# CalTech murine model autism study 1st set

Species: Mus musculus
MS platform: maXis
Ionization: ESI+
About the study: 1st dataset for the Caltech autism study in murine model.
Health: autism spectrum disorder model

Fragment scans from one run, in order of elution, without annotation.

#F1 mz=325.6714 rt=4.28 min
MZ 123.1141 INT 25
MZ 136.0772 INT 25
MZ 136.9280 INT 26
MZ 148.8964 INT 22
MZ 156.1027 INT 32
MZ 166.9617 INT 27
MZ 184.0738 INT 49
MZ 244.1811 INT 31
MZ 245.1509 INT 23
MZ 246.1789 INT 32
MZ 248.8191 INT 25
MZ 253.1232 INT 27
MZ 255.0011 INT 28
MZ 266.0770 INT 29
MZ 280.1484 INT 43
MZ 284.8033 INT 33
MZ 285.0997 INT 22
MZ 289.1565 INT 100
MZ 307.2271 INT 31
MZ 309.1837 INT 23
MZ 313.1627 INT 42
MZ 324.0067 INT 30

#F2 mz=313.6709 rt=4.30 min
MZ 112.9933 INT 8
MZ 119.0807 INT 12
MZ 124.9934 INT 13
MZ 149.0589 INT 8
MZ 155.0818 INT 7
MZ 180.8617 INT 15
MZ 180.9587 INT 11
MZ 184.0771 INT 11
MZ 196.9313 INT 7
MZ 198.9718 INT 13
MZ 235.0477 INT 7
MZ 238.0055 INT 10
MZ 240.1071 INT 10
MZ 242.1109 INT 16
MZ 245.0229 INT 10
MZ 273.0047 INT 7
MZ 277.1557 INT 14
MZ 280.9440 INT 10
MZ 281.8658 INT 13
MZ 297.1670 INT 14
MZ 301.1560 INT 13
MZ 313.6705 INT 100

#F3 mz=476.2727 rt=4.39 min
MZ 120.9671 INT 10
MZ 152.0539 INT 10
MZ 167.1401 INT 11
MZ 222.9679 INT 9
MZ 227.0107 INT 11
MZ 248.7993 INT 13
MZ 294.8988 INT 10
MZ 307.0028 INT 12
MZ 312.9338 INT 10
MZ 313.2697 INT 23
MZ 313.3030 INT 12
MZ 314.2768 INT 23
MZ 324.1442 INT 13
MZ 328.9800 INT 10
MZ 330.8246 INT 10
MZ 366.8281 INT 9
MZ 383.0370 INT 14
MZ 394.9500 INT 10
MZ 433.1797 INT 13
MZ 433.2292 INT 90
MZ 434.2445 INT 19
MZ 476.2791 INT 100

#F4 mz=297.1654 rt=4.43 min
MZ 83.0838 INT 13
MZ 95.0796 INT 17
MZ 109.0995 INT 20
MZ 148.9795 INT 13
MZ 184.0765 INT 21
MZ 196.9312 INT 13
MZ 214.9354 INT 24
MZ 233.0679 INT 15
MZ 236.9276 INT 17
MZ 239.0151 INT 18
MZ 239.2305 INT 33
MZ 240.0345 INT 16
MZ 240.1016 INT 47
MZ 240.2373 INT 33
MZ 251.9676 INT 13
MZ 256.0054 INT 100
MZ 274.0227 INT 25
MZ 275.0123 INT 31
MZ 277.1547 INT 38
MZ 278.2609 INT 14
MZ 286.1644 INT 18
MZ 294.1513 INT 29

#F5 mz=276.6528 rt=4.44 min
MZ 86.0981 INT 27
MZ 95.0597 INT 28
MZ 118.9191 INT 54
MZ 139.0314 INT 40
MZ 145.1039 INT 22
MZ 154.9390 INT 30
MZ 164.9420 INT 23
MZ 167.0370 INT 33
MZ 170.9135 INT 23
MZ 171.1421 INT 27
MZ 184.0732 INT 100
MZ 194.9354 INT 32
MZ 198.9692 INT 40
MZ 203.1450 INT 25
MZ 220.9714 INT 27
MZ 221.1182 INT 28
MZ 239.2359 INT 22
MZ 240.0345 INT 33
MZ 246.9862 INT 29
MZ 256.0057 INT 32
MZ 267.7978 INT 35
MZ 274.0160 INT 33

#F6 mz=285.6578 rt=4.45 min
MZ 104.1060 INT 63
MZ 112.9803 INT 29
MZ 124.9973 INT 31
MZ 131.0335 INT 28
MZ 137.1334 INT 22
MZ 139.0210 INT 34
MZ 162.8182 INT 29
MZ 180.9585 INT 29
MZ 184.0713 INT 100
MZ 190.9661 INT 27
MZ 196.9920 INT 29
MZ 208.0081 INT 23
MZ 222.2322 INT 23
MZ 234.9602 INT 22
MZ 238.1426 INT 41
MZ 267.1725 INT 28
MZ 273.7835 INT 30
MZ 276.1110 INT 22
MZ 276.8771 INT 30
MZ 277.0909 INT 40
MZ 277.1534 INT 63
MZ 284.1536 INT 36

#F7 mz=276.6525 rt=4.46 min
MZ 95.0860 INT 34
MZ 119.9254 INT 19
MZ 131.0119 INT 38
MZ 149.0080 INT 33
MZ 152.9987 INT 24
MZ 167.0299 INT 38
MZ 177.1322 INT 31
MZ 180.9550 INT 24
MZ 181.1051 INT 30
MZ 184.0739 INT 100
MZ 192.9612 INT 36
MZ 206.0467 INT 34
MZ 216.9779 INT 24
MZ 226.9308 INT 26
MZ 228.9751 INT 22
MZ 229.9874 INT 22
MZ 244.0185 INT 22
MZ 256.0027 INT 36
MZ 258.0428 INT 20
MZ 260.0746 INT 34
MZ 268.0024 INT 22
MZ 275.0985 INT 24

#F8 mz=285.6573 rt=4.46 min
MZ 95.0836 INT 28
MZ 131.0037 INT 46
MZ 134.0341 INT 26
MZ 136.9311 INT 22
MZ 156.9937 INT 46
MZ 162.9512 INT 50
MZ 178.1671 INT 41
MZ 183.1984 INT 29
MZ 184.0696 INT 34
MZ 210.9641 INT 40
MZ 216.9696 INT 46
MZ 224.0330 INT 47
MZ 228.9812 INT 69
MZ 243.1314 INT 24
MZ 252.0893 INT 31
MZ 259.0399 INT 28
MZ 267.8790 INT 38
MZ 277.1508 INT 100

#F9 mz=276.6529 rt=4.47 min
MZ 104.1089 INT 97
MZ 109.1048 INT 54
MZ 112.9876 INT 100
MZ 149.0038 INT 35
MZ 158.0409 INT 63
MZ 163.0145 INT 29
MZ 184.0771 INT 49
MZ 201.0063 INT 34
MZ 207.0524 INT 35
MZ 209.1092 INT 35
MZ 210.9683 INT 58
MZ 216.9630 INT 22
MZ 225.0670 INT 35
MZ 239.2332 INT 42
MZ 252.9550 INT 25
MZ 255.9933 INT 28
MZ 257.0230 INT 35
MZ 257.9893 INT 46
MZ 270.1785 INT 35
MZ 270.9681 INT 35
MZ 273.0177 INT 38

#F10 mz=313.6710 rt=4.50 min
MZ 95.0880 INT 21
MZ 104.1111 INT 9
MZ 118.9200 INT 11
MZ 124.9928 INT 9
MZ 136.9307 INT 11
MZ 141.0193 INT 9
MZ 180.9486 INT 9
MZ 184.0688 INT 25
MZ 185.0757 INT 11
MZ 194.9818 INT 11
MZ 214.9421 INT 9
MZ 216.9836 INT 18
MZ 240.1006 INT 10
MZ 240.9236 INT 16
MZ 255.9773 INT 9
MZ 256.0004 INT 11
MZ 277.1524 INT 28
MZ 286.1344 INT 12
MZ 286.1653 INT 17
MZ 290.8909 INT 9
MZ 307.9343 INT 9
MZ 313.6733 INT 100

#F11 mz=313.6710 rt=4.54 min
MZ 95.0124 INT 8
MZ 104.1042 INT 13
MZ 118.9114 INT 11
MZ 131.0026 INT 8
MZ 131.0881 INT 10
MZ 149.0576 INT 11
MZ 172.9504 INT 9
MZ 180.9599 INT 9
MZ 184.0737 INT 15
MZ 190.9656 INT 11
MZ 195.9841 INT 11
MZ 240.1053 INT 23
MZ 256.0013 INT 14
MZ 268.1578 INT 11
MZ 273.1003 INT 11
MZ 273.1407 INT 9
MZ 286.1567 INT 24
MZ 295.1632 INT 16
MZ 300.0132 INT 8
MZ 306.1557 INT 11
MZ 311.9955 INT 9
MZ 313.6714 INT 100

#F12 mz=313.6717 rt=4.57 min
MZ 95.0826 INT 9
MZ 104.0673 INT 9
MZ 104.1063 INT 11
MZ 131.0018 INT 11
MZ 137.0933 INT 13
MZ 169.0466 INT 15
MZ 182.0263 INT 10
MZ 184.0691 INT 20
MZ 196.9221 INT 12
MZ 203.9369 INT 11
MZ 210.9461 INT 10
MZ 225.0903 INT 10
MZ 228.9785 INT 17
MZ 258.1444 INT 13
MZ 277.1594 INT 45
MZ 279.1498 INT 10
MZ 286.1570 INT 17
MZ 286.3210 INT 12
MZ 295.2081 INT 12
MZ 297.1450 INT 11
MZ 299.2574 INT 13
MZ 313.6734 INT 100

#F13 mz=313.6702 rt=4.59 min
MZ 87.0131 INT 8
MZ 92.9506 INT 10
MZ 154.9428 INT 11
MZ 158.9620 INT 10
MZ 167.0503 INT 14
MZ 169.0415 INT 9
MZ 181.0358 INT 9
MZ 184.0699 INT 15
MZ 222.0133 INT 10
MZ 223.0458 INT 8
MZ 225.1043 INT 8
MZ 228.9778 INT 8
MZ 231.9673 INT 8
MZ 234.9318 INT 11
MZ 240.0995 INT 8
MZ 268.3263 INT 13
MZ 275.0101 INT 11
MZ 277.1491 INT 26
MZ 286.1503 INT 20
MZ 293.1444 INT 8
MZ 295.1187 INT 8
MZ 313.6729 INT 100

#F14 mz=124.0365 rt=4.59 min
MZ 91.0283 INT 100
MZ 107.0602 INT 70
MZ 109.0372 INT 65
MZ 113.0324 INT 75
MZ 121.0126 INT 65
MZ 124.0340 INT 32

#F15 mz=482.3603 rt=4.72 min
MZ 104.1075 INT 69
MZ 105.1117 INT 11
MZ 121.1002 INT 10
MZ 166.0656 INT 11
MZ 168.8523 INT 10
MZ 173.0845 INT 17
MZ 184.0701 INT 49
MZ 251.0894 INT 10
MZ 313.2892 INT 13
MZ 319.2039 INT 10
MZ 326.6689 INT 13
MZ 333.3911 INT 14
MZ 339.2838 INT 22
MZ 370.9344 INT 13
MZ 372.1637 INT 10
MZ 379.9478 INT 16
MZ 393.9178 INT 13
MZ 408.2160 INT 13
MZ 459.9592 INT 14
MZ 479.2437 INT 13
MZ 480.3465 INT 90
MZ 482.3675 INT 100

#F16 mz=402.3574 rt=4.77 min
MZ 129.0975 INT 7
MZ 133.0889 INT 9
MZ 170.9573 INT 6
MZ 205.0124 INT 6
MZ 214.9862 INT 6
MZ 220.8829 INT 5
MZ 233.0636 INT 8
MZ 239.0390 INT 11
MZ 241.1137 INT 5
MZ 261.0525 INT 5
MZ 263.8838 INT 8
MZ 283.2180 INT 7
MZ 283.2621 INT 100
MZ 284.2609 INT 12
MZ 290.0315 INT 9
MZ 325.9519 INT 5
MZ 361.8807 INT 7
MZ 367.3602 INT 7
MZ 367.9989 INT 7
MZ 388.2418 INT 5
MZ 400.2694 INT 6
MZ 402.3610 INT 52

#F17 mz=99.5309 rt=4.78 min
MZ 87.0028 INT 100
MZ 90.9446 INT 29
MZ 96.0077 INT 90
MZ 97.0112 INT 60
MZ 98.0066 INT 62

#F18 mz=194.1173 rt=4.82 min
MZ 95.0489 INT 8
MZ 115.0049 INT 12
MZ 133.0873 INT 12
MZ 134.0130 INT 14
MZ 135.0419 INT 42
MZ 151.9393 INT 10
MZ 170.9585 INT 11
MZ 175.0940 INT 9
MZ 177.1077 INT 9
MZ 184.9908 INT 9
MZ 188.9686 INT 11
MZ 194.1151 INT 100

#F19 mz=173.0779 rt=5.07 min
MZ 131.9293 INT 10
MZ 149.9415 INT 7
MZ 150.0136 INT 20
MZ 156.1384 INT 7
MZ 156.9472 INT 7
MZ 173.0787 INT 100

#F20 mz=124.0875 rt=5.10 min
MZ 111.9942 INT 13
MZ 113.9595 INT 9
MZ 124.0863 INT 100

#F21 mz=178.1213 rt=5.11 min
MZ 101.0038 INT 6
MZ 119.0498 INT 27
MZ 149.0107 INT 34
MZ 150.0085 INT 8
MZ 164.9828 INT 12
MZ 178.1240 INT 100

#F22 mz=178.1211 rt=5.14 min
MZ 74.9297 INT 6
MZ 101.0945 INT 9
MZ 101.9524 INT 8
MZ 107.9703 INT 9
MZ 119.0482 INT 15
MZ 131.0027 INT 7
MZ 135.0073 INT 8
MZ 155.9340 INT 6
MZ 155.9790 INT 6
MZ 167.0162 INT 6
MZ 178.1204 INT 100

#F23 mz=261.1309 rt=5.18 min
MZ 135.9573 INT 9
MZ 149.0127 INT 17
MZ 167.0231 INT 13
MZ 186.9576 INT 12
MZ 186.9878 INT 19
MZ 190.0758 INT 20
MZ 194.9187 INT 13
MZ 201.9463 INT 11
MZ 205.0008 INT 6
MZ 215.0821 INT 9
MZ 223.0469 INT 25
MZ 226.9407 INT 13
MZ 228.0625 INT 9
MZ 261.1307 INT 100

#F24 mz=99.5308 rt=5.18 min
MZ 86.0041 INT 43
MZ 87.0056 INT 69
MZ 90.9478 INT 75
MZ 96.0111 INT 100

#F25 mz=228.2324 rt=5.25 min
MZ 88.0782 INT 2
MZ 102.0904 INT 3
MZ 103.0967 INT 2
MZ 131.9755 INT 2
MZ 134.9734 INT 2
MZ 167.1790 INT 2
MZ 181.9520 INT 2
MZ 186.9588 INT 1
MZ 210.0139 INT 2
MZ 228.2336 INT 100

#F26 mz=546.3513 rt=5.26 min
MZ 86.0986 INT 7
MZ 146.9814 INT 48
MZ 184.0688 INT 6
MZ 240.0984 INT 4
MZ 303.2693 INT 5
MZ 320.9239 INT 5
MZ 341.3112 INT 40
MZ 342.3163 INT 7
MZ 356.7680 INT 6
MZ 362.9022 INT 5
MZ 464.4157 INT 5
MZ 464.9966 INT 5
MZ 478.8369 INT 6
MZ 482.0826 INT 6
MZ 487.2794 INT 21
MZ 526.4736 INT 6
MZ 526.5809 INT 5
MZ 527.5010 INT 7
MZ 533.4874 INT 6
MZ 543.3396 INT 6
MZ 543.8295 INT 5
MZ 546.3563 INT 100

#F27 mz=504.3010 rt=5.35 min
MZ 142.0533 INT 10
MZ 182.0186 INT 11
MZ 210.8967 INT 13
MZ 250.9083 INT 10
MZ 262.9800 INT 9
MZ 286.9174 INT 9
MZ 293.1089 INT 9
MZ 296.9837 INT 11
MZ 319.1113 INT 15
MZ 333.8397 INT 15
MZ 341.3085 INT 26
MZ 342.2987 INT 11
MZ 344.9301 INT 9
MZ 371.0469 INT 16
MZ 381.2893 INT 15
MZ 411.1381 INT 16
MZ 461.2605 INT 100
MZ 462.0638 INT 14
MZ 462.2631 INT 13
MZ 494.8142 INT 14
MZ 502.3773 INT 11
MZ 504.3069 INT 65

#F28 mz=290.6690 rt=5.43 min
MZ 83.0854 INT 32
MZ 86.0919 INT 40
MZ 101.0018 INT 55
MZ 112.9891 INT 71
MZ 124.9968 INT 34
MZ 130.9999 INT 48
MZ 136.9286 INT 40
MZ 155.0184 INT 47
MZ 158.0443 INT 66
MZ 173.0954 INT 55
MZ 174.9456 INT 32
MZ 183.0953 INT 52
MZ 183.1761 INT 69
MZ 188.9222 INT 36
MZ 198.9609 INT 32
MZ 236.8714 INT 47
MZ 254.9867 INT 34
MZ 256.0034 INT 36
MZ 257.0074 INT 31
MZ 266.9516 INT 45
MZ 282.1620 INT 95
MZ 289.1658 INT 100

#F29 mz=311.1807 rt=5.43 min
MZ 95.0810 INT 53
MZ 109.1029 INT 24
MZ 154.9413 INT 63
MZ 157.0207 INT 32
MZ 180.9361 INT 25
MZ 184.0722 INT 100
MZ 201.0013 INT 25
MZ 214.9334 INT 29
MZ 226.9446 INT 45
MZ 240.0954 INT 63
MZ 241.0042 INT 31
MZ 256.0051 INT 69
MZ 266.9929 INT 40
MZ 274.0158 INT 27
MZ 274.0939 INT 50
MZ 291.1550 INT 27
MZ 291.8253 INT 29
MZ 294.1110 INT 31
MZ 299.6742 INT 72
MZ 299.8984 INT 34
MZ 300.1711 INT 38
MZ 308.1689 INT 35

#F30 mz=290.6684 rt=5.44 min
MZ 101.0024 INT 37
MZ 104.1056 INT 100
MZ 124.0750 INT 56
MZ 137.0901 INT 63
MZ 146.9721 INT 46
MZ 163.0143 INT 46
MZ 169.0086 INT 40
MZ 180.9588 INT 25
MZ 184.0714 INT 35
MZ 184.9490 INT 31
MZ 193.9084 INT 62
MZ 209.0059 INT 21
MZ 218.0065 INT 40
MZ 227.2042 INT 58
MZ 228.9854 INT 52
MZ 229.9908 INT 29
MZ 247.1292 INT 58
MZ 256.0002 INT 35
MZ 272.8997 INT 63
MZ 280.1914 INT 37
MZ 281.0623 INT 35
MZ 289.1683 INT 79
